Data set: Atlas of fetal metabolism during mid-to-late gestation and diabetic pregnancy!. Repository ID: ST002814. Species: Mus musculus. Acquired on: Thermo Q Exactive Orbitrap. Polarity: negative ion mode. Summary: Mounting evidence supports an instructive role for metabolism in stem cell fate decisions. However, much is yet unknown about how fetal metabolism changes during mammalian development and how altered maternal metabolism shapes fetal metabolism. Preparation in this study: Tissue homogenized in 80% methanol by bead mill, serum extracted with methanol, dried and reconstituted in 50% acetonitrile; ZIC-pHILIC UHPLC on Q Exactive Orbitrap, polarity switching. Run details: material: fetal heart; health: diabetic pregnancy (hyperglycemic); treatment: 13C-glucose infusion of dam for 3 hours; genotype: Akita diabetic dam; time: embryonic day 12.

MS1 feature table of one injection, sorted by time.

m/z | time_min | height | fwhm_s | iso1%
573.1248 | 7.75 | 8.1e4 | 19 | 57
579.1449 | 7.75 | 7.6e4 | 18 | -
282.0274 | 7.75 | 7.1e4 | 31 | -
302.0534 | 7.75 | 6.3e4 | 25 | -
147.0945 | 7.75 | 5.8e4 | 15 | -
357.1322 | 7.75 | 4.9e4 | 31 | -
148.0984 | 7.75 | 4.9e4 | 19 | -
308.0407 | 7.75 | 4.7e4 | 25 | -
292.0693 | 7.75 | 4.3e4 | 18 | -
217.0127 | 7.75 | 4.0e4 | 22 | -
272.0876 | 7.75 | 3.9e4 | 44 | -
521.1295 | 7.75 | 3.9e4 | 12 | -
71.5148 | 7.75 | 3.7e4 | 22 | -
292.0618 | 7.75 | 3.5e4 | 15 | -
302.0977 | 7.75 | 3.0e4 | 19 | -
144.0649 | 7.75 | 2.9e4 | 66 | -
276.1091 | 7.75 | 2.0e4 | 15 | -
341.1071 | 7.80 | 1.3e5 | 21 | -
489.1400 | 7.80 | 1.2e5 | 22 | -
308.0969 | 7.80 | 1.1e5 | 18 | -
292.0657 | 7.80 | 8.9e4 | 25 | 30
146.0559 | 7.80 | 8.7e4 | 25 | -
182.9540 | 7.80 | 7.6e4 | 59 | -
145.9987 | 7.80 | 7.4e4 | 28 | -
286.0461 | 7.80 | 7.2e4 | 22 | -
146.0350 | 7.80 | 5.2e4 | 31 | -
310.1037 | 7.80 | 5.1e4 | 12 | -
189.0389 | 7.80 | 5.1e4 | 62 | -
309.1002 | 7.80 | 4.7e4 | 15 | -
105.0176 | 7.80 | 4.2e4 | 43 | -
314.1182 | 7.80 | 4.1e4 | 31 | -
296.1072 | 7.80 | 3.9e4 | 22 | -
446.0727 | 7.80 | 3.6e4 | 15 | -
292.0210 | 7.80 | 3.3e4 | 12 | -
306.0129 | 7.80 | 2.8e4 | 12 | -
184.9510 | 7.80 | 2.7e4 | 37 | -
146.0501 | 7.85 | 2.1e5 | 31 | -
175.0231 | 7.85 | 1.7e5 | 25 | -
475.1440 | 7.85 | 1.6e5 | 22 | -
204.0498 | 7.85 | 1.2e5 | 25 | -
258.0374 | 7.85 | 7.9e4 | 16 | -
147.0532 | 7.85 | 7.8e4 | 22 | -
96.9777 | 7.85 | 7.7e4 | 15 | -
294.1007 | 7.85 | 7.1e4 | 28 | -
295.1039 | 7.85 | 6.6e4 | 25 | -
472.1338 | 7.85 | 6.0e4 | 19 | -
170.0327 | 7.85 | 5.1e4 | 28 | -
152.0004 | 7.85 | 4.9e4 | 25 | -
107.0437 | 7.85 | 4.6e4 | 22 | -
105.0644 | 7.85 | 4.4e4 | 19 | -
304.1135 | 7.85 | 4.4e4 | 22 | -
386.1285 | 7.85 | 4.4e4 | 15 | -
485.2799 | 7.85 | 4.3e4 | 31 | -
243.0609 | 7.85 | 4.3e4 | 12 | -
169.0294 | 7.85 | 4.3e4 | 25 | -
498.1454 | 7.85 | 3.2e4 | 22 | -
127.0383 | 7.85 | 2.6e4 | 37 | -
117.0538 | 7.85 | 2.5e4 | 50 | -
202.0616 | 7.90 | 1.7e5 | 22 | -
168.0262 | 7.90 | 1.5e5 | 31 | -
397.1126 | 7.90 | 1.1e5 | 16 | -
174.0111 | 7.90 | 9.1e4 | 31 | -
96.9565 | 7.90 | 7.9e4 | 16 | -
315.0794 | 7.90 | 7.8e4 | 28 | -
244.0140 | 7.90 | 7.2e4 | 19 | -
203.0651 | 7.90 | 7.0e4 | 19 | -
98.9722 | 7.90 | 6.9e4 | 25 | -
660.2310 | 7.90 | 6.7e4 | 15 | -
477.1658 | 7.90 | 5.5e4 | 19 | -
316.0825 | 7.90 | 5.3e4 | 25 | -
182.0442 | 7.90 | 5.3e4 | 19 | -
156.0650 | 7.90 | 4.7e4 | 37 | -
106.0403 | 7.90 | 4.5e4 | 22 | -
176.0266 | 7.90 | 4.3e4 | 19 | -
177.0300 | 7.90 | 4.0e4 | 16 | -
243.9580 | 7.90 | 4.0e4 | 25 | -
96.9935 | 7.90 | 4.0e4 | 22 | -
652.1891 | 7.90 | 3.8e4 | 16 | -
180.9504 | 7.90 | 3.6e4 | 28 | -
695.2414 | 7.90 | 3.4e4 | 12 | -
220.1455 | 7.90 | 2.6e4 | 133 | -
358.1355 | 7.90 | 2.2e4 | 15 | -
138.9786 | 7.90 | 1.9e4 | 12 | -
427.1229 | 7.95 | 2.0e5 | 19 | 12
168.0414 | 7.95 | 1.8e5 | 25 | -
200.0676 | 7.95 | 1.7e5 | 22 | -
280.0343 | 7.95 | 1.5e5 | 19 | -
95.9601 | 7.95 | 1.3e5 | 22 | -
228.0628 | 7.95 | 1.2e5 | 19 | -
147.0537 | 7.95 | 9.0e4 | 25 | -
365.1227 | 7.95 | 8.8e4 | 19 | -
659.2280 | 7.95 | 8.5e4 | 15 | -
476.1626 | 7.95 | 8.2e4 | 19 | -
146.0679 | 7.95 | 8.0e4 | 22 | -
226.0471 | 7.95 | 6.3e4 | 19 | -
294.0495 | 7.95 | 5.7e4 | 19 | -
133.0263 | 7.95 | 5.7e4 | 15 | -
661.2348 | 7.95 | 5.7e4 | 15 | -
317.0862 | 7.95 | 5.2e4 | 28 | -
478.1694 | 7.95 | 4.5e4 | 16 | -
351.0921 | 7.95 | 4.3e4 | 19 | -
247.0920 | 7.95 | 4.0e4 | 31 | -
154.0257 | 7.95 | 3.9e4 | 15 | -
349.1186 | 7.95 | 3.7e4 | 31 | -
242.0785 | 7.95 | 3.6e4 | 25 | -
250.0918 | 7.95 | 2.9e4 | 19 | -
287.0996 | 7.95 | 2.7e4 | 15 | -
202.0018 | 7.95 | 2.1e4 | 19 | -
266.0400 | 7.95 | 1.8e4 | 19 | -
156.0284 | 8.01 | 1.6e5 | 25 | -
132.0179 | 8.01 | 7.4e4 | 25 | -
132.0071 | 8.01 | 7.1e4 | 19 | -
146.0328 | 8.01 | 6.7e4 | 22 | -
174.0231 | 8.01 | 6.3e4 | 19 | -
645.2125 | 8.01 | 5.6e4 | 16 | -
96.9646 | 8.01 | 5.0e4 | 15 | -
174.0686 | 8.01 | 4.7e4 | 13 | -
245.0550 | 8.01 | 4.5e4 | 25 | -
72.0075 | 8.01 | 2.9e4 | 22 | -
185.0801 | 8.01 | 2.6e4 | 86 | -
166.0645 | 8.01 | 1.7e4 | 612 | -
174.0126 | 8.06 | 2.2e5 | 19 | 13
132.0227 | 8.06 | 2.1e5 | 19 | -
174.0637 | 8.06 | 2.1e5 | 16 | 12
174.0312 | 8.06 | 2.1e5 | 22 | -
174.0329 | 8.06 | 1.8e5 | 16 | -
334.1238 | 8.06 | 1.7e5 | 19 | -
132.0680 | 8.06 | 9.5e4 | 25 | -
302.0670 | 8.06 | 7.5e4 | 16 | -
132.0207 | 8.06 | 7.0e4 | 19 | -
132.0353 | 8.06 | 6.9e4 | 25 | -
174.0492 | 8.06 | 6.7e4 | 19 | -
96.9571 | 8.06 | 5.6e4 | 19 | -
134.0294 | 8.06 | 5.5e4 | 16 | -
134.0176 | 8.06 | 5.2e4 | 25 | -
343.0891 | 8.06 | 4.9e4 | 22 | -
278.0504 | 8.06 | 4.9e4 | 47 | -
132.0367 | 8.06 | 4.5e4 | 28 | -
213.0153 | 8.06 | 4.5e4 | 28 | -
136.0392 | 8.06 | 4.4e4 | 28 | -
174.0528 | 8.06 | 4.2e4 | 19 | -
174.0469 | 8.11 | 1.7e5 | 22 | -
316.0979 | 8.11 | 1.7e5 | 22 | -
116.0053 | 8.11 | 1.6e5 | 25 | -
178.0527 | 8.11 | 1.5e5 | 22 | -
89.0421 | 8.11 | 1.2e5 | 25 | -
174.1007 | 8.11 | 1.2e5 | 25 | -
317.1012 | 8.11 | 1.1e5 | 19 | 29
301.0638 | 8.11 | 1.0e5 | 16 | -
131.0809 | 8.11 | 9.1e4 | 19 | -
267.0711 | 8.11 | 7.4e4 | 34 | -
303.0704 | 8.11 | 6.5e4 | 16 | -
631.1967 | 8.11 | 4.9e4 | 12 | -
357.1047 | 8.11 | 4.3e4 | 19 | -
191.0456 | 8.11 | 4.2e4 | 22 | -
217.0815 | 8.11 | 3.6e4 | 47 | -
320.0605 | 8.11 | 3.4e4 | 13 | -
304.0739 | 8.11 | 2.5e4 | 16 | -
132.0337 | 8.17 | 2.1e5 | 25 | -
131.9887 | 8.17 | 1.7e5 | 16 | -
132.0694 | 8.17 | 1.7e5 | 22 | -
173.9788 | 8.17 | 1.2e5 | 12 | -
132.0328 | 8.17 | 1.1e5 | 28 | -
174.0454 | 8.17 | 9.7e4 | 22 | -
133.0149 | 8.17 | 8.4e4 | 25 | -
159.0281 | 8.17 | 7.6e4 | 35 | -
448.1313 | 8.17 | 6.7e4 | 12 | -
117.0086 | 8.17 | 5.8e4 | 25 | -
243.0972 | 8.17 | 5.7e4 | 22 | -
191.0085 | 8.17 | 5.4e4 | 19 | -
265.0665 | 8.17 | 5.4e4 | 16 | -
132.9909 | 8.17 | 5.2e4 | 16 | -
321.0856 | 8.17 | 5.0e4 | 28 | -
90.0454 | 8.17 | 4.4e4 | 25 | -
449.1351 | 8.17 | 4.2e4 | 12 | -
450.1380 | 8.17 | 3.5e4 | 19 | -
266.0698 | 8.17 | 3.3e4 | 12 | -
209.0077 | 8.17 | 2.9e4 | 41 | -
116.0247 | 8.17 | 2.6e4 | 19 | -
633.2024 | 8.17 | 2.5e4 | 13 | -
174.0147 | 8.22 | 2.2e5 | 19 | -
289.0552 | 8.22 | 1.7e5 | 16 | -
384.0764 | 8.22 | 1.6e5 | 19 | 19
300.0474 | 8.22 | 1.5e5 | 22 | 15
343.1160 | 8.22 | 1.0e5 | 19 | -
131.9871 | 8.22 | 1.0e5 | 19 | -
329.0585 | 8.22 | 6.6e4 | 13 | -
191.0268 | 8.22 | 5.7e4 | 13 | -
155.0136 | 8.22 | 5.5e4 | 22 | -
374.0838 | 8.22 | 5.2e4 | 22 | -
392.0945 | 8.22 | 4.3e4 | 22 | -
337.0765 | 8.22 | 4.2e4 | 34 | -
397.1278 | 8.22 | 3.8e4 | 22 | -
206.0080 | 8.22 | 3.7e4 | 41 | -
218.0656 | 8.22 | 2.3e4 | 13 | -
215.0310 | 8.22 | 1.8e4 | 16 | -
294.9919 | 8.22 | 1.7e4 | 22 | -
154.0104 | 8.27 | 1.8e5 | 22 | -
199.0360 | 8.27 | 1.6e5 | 22 | -
99.0071 | 8.27 | 1.5e5 | 48 | -
